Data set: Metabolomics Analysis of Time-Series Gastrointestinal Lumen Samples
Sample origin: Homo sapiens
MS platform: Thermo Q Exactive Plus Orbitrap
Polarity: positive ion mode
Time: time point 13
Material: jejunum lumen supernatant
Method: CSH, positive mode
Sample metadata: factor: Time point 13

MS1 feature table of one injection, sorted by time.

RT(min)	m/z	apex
4.29	197.1682	1.3e5
4.30	356.9108	1.9e5
4.30	278.8944	1.4e5
4.31	135.1021	6.9e5
4.31	869.6514	4.5e5
4.31	784.5602	4.5e5
4.31	340.3589	2.2e5
4.31	769.5021	2.1e5
4.31	732.5644	1.3e5
4.31	789.5155	1.2e5
4.32	494.4131	1.8e5
4.32	751.3232	1.5e5
4.32	411.4325	1.3e5
4.33	131.1629	6.3e5
4.33	196.1599	1.6e5
4.33	366.3744	6.4e5
4.33	535.4573	1.5e5
4.33	488.4330	1.4e5
4.33	770.5055	1.3e5
4.33	677.3189	1.3e5
4.33	294.2441	1.2e5
4.34	457.3904	8.8e5
4.34	447.3486	8.2e5
4.34	530.4798	4.9e5
4.34	747.5194	3.6e5
4.34	615.3479	3.2e5
4.34	711.4972	2.7e5
4.34	537.3329	2.4e5
4.34	729.5094	2.1e5
4.34	214.1163	2.0e5
4.34	710.4933	1.7e5
4.34	766.5552	1.2e5
4.35	582.3729	4.8e5
4.35	638.4356	3.5e5
4.35	624.4205	3.4e5
4.35	537.3123	2.6e5
4.35	472.4739	2.3e5
4.35	837.5135	2.3e5
4.35	752.5412	1.3e5
4.35	516.4643	1.2e5
